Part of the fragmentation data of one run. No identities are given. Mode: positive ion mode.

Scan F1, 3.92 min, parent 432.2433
Dominant	213.114,191.110,339.171,293.203,192.106,351.215,330.149,387.170,300.988,109.104,129.152,315.245,379.278,393.166,417.257,283.067,327.273,253.187,267.189,284.148,132.019,338.798,298.136,302.106,304.122,396.270,414.217,229.073,251.163,375.201,399.200,263.171,123.076,184.126,374.201,281.170

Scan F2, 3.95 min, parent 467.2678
Dominant	467.268,319.171,400.440,245.142,465.759,197.081,139.050,465.253,301.064,157.083,165.129,108.068,454.222,147.041,338.209,173.148,196.804,223.144,340.058,431.228,371.219,205.094,229.161,243.122,299.163,464.250,405.220,159.116,429.232,448.234,328.198,433.261,287.138,422.238,125.044,227.128

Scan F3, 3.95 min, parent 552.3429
Dominant	265.165,133.086,199.137,550.732,156.986,188.102,335.236,549.299,188.080,228.133,177.121,183.075,549.394,352.214,497.267,532.326,122.127,206.126,534.286,147.116,221.137,200.131,292.064,342.143,167.066,184.069,491.214,131.050,310.239,89.063,179.116,190.069,245.117,368.031,525.281,165.091

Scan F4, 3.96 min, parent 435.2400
Dominant	435.241,433.246,227.138,229.103,205.094,391.210,223.164,181.057,89.059,123.115,182.052,399.201,210.089,315.005,289.126,329.185,213.119,401.204,111.082,207.101,287.111,380.239,245.132,399.244,261.134,123.087,400.242,394.046,263.119,383.249,397.078
Intermediate	139.042,191.145,234.211,231.224,337.227

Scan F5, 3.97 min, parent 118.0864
Dominant	118.086
Intermediate	116.963,117.965
Minor	118.295

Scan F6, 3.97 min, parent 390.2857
Dominant	336.259,261.222,354.268,279.230,121.107,355.265,239.928,321.167,111.083,326.102,185.095,213.135,345.006,375.220,166.094,239.128,311.223,390.281,295.184,216.991,355.186,372.319,167.102,241.186,318.752,153.093,262.765,276.110,388.203,109.100,227.140,337.270,303.746,381.205,353.136,373.267

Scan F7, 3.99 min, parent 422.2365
Dominant	227.125,385.226,215.127,147.119,223.089,243.120,125.095,141.096,231.122,282.215,202.108,107.085,111.098,251.160,363.215,371.199,245.188,420.261,245.140,163.110,199.106,388.214,115.972,213.111,284.976,169.084,386.224,410.117,387.201,390.247,217.108,252.166,389.273,323.143,291.171,139.058

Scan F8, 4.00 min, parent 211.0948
Dominant	195.122,149.058,99.044,150.060,153.098,167.156
Intermediate	193.140,194.976,85.069,105.037

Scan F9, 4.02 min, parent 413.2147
Dominant	413.215,193.118,109.060,239.162,179.143,288.234,335.192,110.903,183.140,195.107
Intermediate	183.105,127.113,285.191,163.110,231.163,209.154,211.102,377.237,398.259,123.117,227.137,231.118,161.095,133.069,197.080,397.173,121.100,267.124,411.164,149.095,293.176,295.228,379.205,195.082,289.176,397.234

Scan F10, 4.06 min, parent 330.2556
Dominant	149.058,295.190,259.249,105.033,113.060,203.073,289.065,132.055,87.059,227.062,135.120,287.216,223.063,328.162,231.187,181.128,278.125,224.055,149.078,149.134,142.094,151.075,243.036,261.121,296.193,92.057,295.157,263.146,302.089,158.159,205.103,209.111,261.150,275.199,277.721,287.088

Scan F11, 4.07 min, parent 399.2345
Dominant	399.235,239.122,348.234,254.076,194.114,99.045,95.045,323.193,148.077,397.249,119.081,195.140,183.094,383.179,127.075,383.214,207.075,187.113,189.131,189.111,231.045,291.202,154.051,270.867,295.116,229.155,135.053,227.083,330.099,181.120
Intermediate	259.162,262.230,362.197,362.269,397.019,211.171

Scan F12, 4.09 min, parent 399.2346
Dominant	399.240,397.226,306.183,216.912,297.049,298.177,106.071,381.224,347.274,363.249,366.104,201.154,345.254,261.160
Intermediate	116.066,224.142,350.981,195.101,330.182,127.106,346.137,318.170,167.089,239.156,293.152,303.026,245.057,291.202,358.152,199.061,226.113,205.038,321.181,383.195,187.146,233.190

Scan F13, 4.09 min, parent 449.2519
Dominant	431.246,287.162,195.104,161.093,311.220,449.259,268.151,271.158,323.147,107.087,432.282,378.222,378.257,447.254,164.068,335.204,395.237,411.237,211.140,292.163,143.110,169.123,251.157,155.114,233.159,394.252,429.199,391.194,433.241,398.220,133.081,140.068,214.120,417.233,278.092,316.152

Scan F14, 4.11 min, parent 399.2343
Dominant	399.234,159.148,99.083,397.265,246.138,310.204,206.132,367.215,364.254,300.033,347.177,173.125,203.189,133.087,211.096,271.151,365.207,109.058,343.262,155.089,189.038,234.132,283.191,327.201,227.125,243.169,396.397,317.184,345.228,167.141,293.094,141.053,354.265,295.147,336.194,355.112

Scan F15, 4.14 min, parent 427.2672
Dominant	251.167,153.092,127.153,181.096,279.174,292.156,241.195,94.075,165.091,133.090,311.139,313.187,327.266,167.110,100.059,209.079,385.182,225.146,295.104,425.234,391.241,213.039,337.205,366.218,409.252,173.094,369.234,413.219,373.232,161.098,329.157,337.139,258.139,309.137,209.151,328.284

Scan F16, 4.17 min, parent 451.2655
Dominant	451.267,335.178
Intermediate	139.112,167.066,449.285,151.112,439.294,219.090,159.083,281.094,393.222,171.067,209.092,245.135,385.018,149.095,244.128,431.281,248.151,151.078,210.955,243.126,209.076,228.133,296.176,431.186,431.233,434.201,414.215,156.076,246.145,448.264,293.125,311.045,140.071,215.034

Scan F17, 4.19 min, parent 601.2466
Dominant	601.247
Intermediate	257.159,233.086,591.423,317.189,191.066,599.321,207.066,239.116,584.665,101.058,420.308,270.840,303.701,586.387
Minor	165.096,417.156,263.074,309.110,337.248,566.272,536.194,204.150,396.718,467.249,87.043,385.650,435.231,468.246,388.176,581.276,531.304,179.044,247.178,253.032,262.069

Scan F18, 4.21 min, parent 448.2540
Dominant	433.208,245.155,155.071,243.122,217.102,413.211,173.080
Intermediate	189.130,330.257,125.102,137.098,227.127,251.125,388.266,376.256,433.285,235.091,425.262,210.127,335.186,136.088,430.233,309.126,411.273,149.100,172.109,225.020,253.161,347.140,308.144,331.190,375.247,79.050,171.103,278.079,393.225

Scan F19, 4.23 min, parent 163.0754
Dominant	163.078,105.033
Intermediate	84.958,129.055,127.991,125.984,131.047,143.998

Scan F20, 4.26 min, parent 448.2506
Dominant	433.207,413.213,414.209,429.227,123.007,99.046,437.238,121.103,396.021,123.083,229.118,209.154,431.198,439.752,133.064,153.092,245.137,125.093,129.089,375.259,125.064,198.184,295.956,150.073,238.075,265.035,161.133,333.165,432.223,413.259,143.105,193.121,412.271,243.129,209.074,263.116

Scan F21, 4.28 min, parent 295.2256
Dominant	233.139,189.112,277.210,184.072,97.066,91.059,276.159,215.034,191.091,121.026,179.084,159.113,176.064,167.143,181.095,123.080,183.094,186.133,203.149,259.202,279.194,160.052,178.075,257.239,271.203
Intermediate	278.216,206.126,231.124,234.131,245.082,258.177,277.271,125.093,139.107
Minor	124.911

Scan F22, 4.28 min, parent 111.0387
Dominant	97.026,87.000,88.023
Intermediate	99.016,88.075

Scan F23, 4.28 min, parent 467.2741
Dominant	467.277,465.236,449.262,318.199,109.029,335.214,310.890,109.114,140.067,247.134,123.117,261.107,369.142,465.043,362.110,173.112,139.051,223.134,353.233,448.234,127.079,313.074,351.267,125.095,429.289,296.097,317.068,369.184,412.210,442.311,465.287
Intermediate	99.042,211.116,314.144,349.136,450.278

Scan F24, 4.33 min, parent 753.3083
Dominant	753.306,315.181,125.095
Intermediate	413.219,601.039,215.072,231.027,415.145,547.118,233.080,317.111,157.086,227.137,644.677,751.344,293.088,177.052,251.066,345.073,513.183,694.226,314.945,373.129,201.061,721.468,178.061,167.071,569.190,101.070,453.257,129.102,218.106,561.331,553.301,655.371,735.406

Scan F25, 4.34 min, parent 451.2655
Dominant	183.113,451.263,323.208,173.133,118.088,357.164,311.101,377.187,267.156,449.226,255.123,337.084,95.084,414.270,214.044,151.065,188.085,349.206,417.237,433.253,122.061,163.110,181.082,393.119,443.194,345.202,437.263,293.142,351.219,390.251,435.270,256.070,421.169,357.235,231.145,433.182

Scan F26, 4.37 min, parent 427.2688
Dominant	425.256,425.216,157.103,283.157,253.193,373.205,205.130,343.130,143.105,249.104,311.199,153.088,267.127,293.186,225.122,105.033,135.081,147.986,197.083,290.968,425.291,335.113,376.172,195.143,301.174,157.126,215.107,221.170,389.231,409.216,99.084,254.197,369.222,149.834,264.178,186.114

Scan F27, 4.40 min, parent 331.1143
Dominant	149.058,251.161,150.062,105.037,197.061,143.103,127.073,185.060,243.209,276.870,329.265,209.160,313.209,93.069,192.139,315.245,143.120,114.095,295.181,297.244,312.213,315.125
Intermediate	296.162,140.080,151.107,110.065,179.111,220.219,309.098,203.064,253.206,250.188,249.151,211.145,141.091

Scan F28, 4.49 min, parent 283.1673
Dominant	107.048,283.165,262.098,124.119,175.108,186.100,135.113,225.092,207.135,237.110
Intermediate	125.059,209.117,264.107,109.065,189.122,99.119,267.179
Minor	185.889,214.900

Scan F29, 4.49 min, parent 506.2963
Dominant	227.129,471.264,489.548,490.244,506.293,330.135,219.087,228.134,472.260,173.112,210.156,372.253,278.178,189.109,107.085,246.148,276.100,476.217
Intermediate	117.090,504.294,301.162,473.269,245.134,356.142,400.146,119.006,199.101,283.152,181.122,255.212,447.212,125.097,471.176,274.036,424.242,305.155

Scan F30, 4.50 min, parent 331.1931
Dominant	149.059,331.196,137.059,105.032,167.069,277.185,209.051,130.874,236.098,136.067,201.168,151.070,158.112,102.054,157.061,200.117,127.072,255.072,329.182,290.879,295.198,184.045,235.130,141.051,221.051,203.101,174.154,209.085
Intermediate	208.100,228.069,277.211,279.227,147.061,177.121,239.171,313.176

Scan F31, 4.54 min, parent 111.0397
Dominant	87.003,99.012,105.021,111.039,98.998,88.020,100.033,96.007,79.017
Intermediate	92.941,105.101

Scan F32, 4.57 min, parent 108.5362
Dominant	87.005,95.010,96.011

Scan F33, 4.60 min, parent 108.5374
Dominant	98.512,89.508,98.014
Minor	100.073

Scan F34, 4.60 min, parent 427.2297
Dominant	427.228,393.263,217.158,213.166,390.227,141.086,387.217,393.225,85.044,425.721,309.196,421.169,165.055,171.117,206.052,347.177,250.181,357.094,97.064,207.141,346.196,123.036,197.114,285.104,127.075,205.043,247.190,412.237,201.134,279.091,355.115,229.070,377.152,383.848,411.231,425.176

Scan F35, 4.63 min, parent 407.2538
Dominant	407.250,139.050,155.114,95.047,173.130,245.123,119.088,294.856,129.052,297.203,405.184,133.097,286.129,389.203,172.109
Intermediate	205.114,277.218,299.214,373.201,141.126,373.255,131.072,387.229,371.261,277.181,291.154,373.136,140.063
Minor	308.819,308.152,160.042

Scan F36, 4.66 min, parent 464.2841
Dominant	241.141,227.125,219.102,429.247,245.142,109.100,462.115,189.114,365.180,135.069,305.145,171.098,302.227,259.154,427.281,257.143,125.095,260.161,411.237,387.174,259.184,306.145,421.181,328.047,209.120,165.088,430.252,462.269,121.101,229.790,462.302,223.125,125.068,203.143,395.222,424.164

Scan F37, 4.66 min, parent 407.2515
Dominant	407.253,151.109,122.105,381.111,391.209,107.052,209.082,99.081,291.191,209.151,251.106,369.287,286.085,247.084,307.182,225.161,321.198,404.968,110.067,149.095,261.153,390.247,307.231,354.209
Intermediate	187.132,373.234,367.189,339.255,389.113,405.188,365.051,271.164,349.165,198.098,251.132,361.149

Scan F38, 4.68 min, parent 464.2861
Dominant	245.139,297.133,135.077,304.186,121.103,130.043,201.168,447.267,265.132,333.118,229.130
Intermediate	123.080,174.076,133.061,183.097,368.226,206.083,225.164,430.192,263.158,242.141,259.155,279.177,138.101,248.085,261.108,365.214,435.112,253.139,279.119,241.143,307.196,360.092,282.993,349.191,250.103

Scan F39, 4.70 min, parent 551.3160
Dominant	227.101,551.317,521.193,217.114,549.152,439.240,251.129,213.111,383.136,491.265,209.160,377.202,463.313,377.110,249.076,397.169,434.283,217.088,450.451,464.293,157.083,209.137,241.069,512.318,336.183,499.313,513.196,308.194,335.185,180.075,309.245,514.332,139.035,519.507,532.381,328.198

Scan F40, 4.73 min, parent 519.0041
Dominant	214.122,293.223,355.966,189.133,507.497,275.123,374.204,510.026,464.336,501.207,237.121,363.188,335.185,201.128,482.357,486.329,268.125,485.322,107.087,223.098,293.128,209.114,245.929,195.137,155.104,423.964,240.196,315.128,357.122,99.050,250.914,360.198,374.062,510.996,397.014,500.335

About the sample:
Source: Homo sapiens
Mass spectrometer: maXis
Clinical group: healthy
Treatment: personal products resumed
Time: week 9
Method: C18 positive ESI, maXis Q-TOF
Material: skin swab, Face
Project: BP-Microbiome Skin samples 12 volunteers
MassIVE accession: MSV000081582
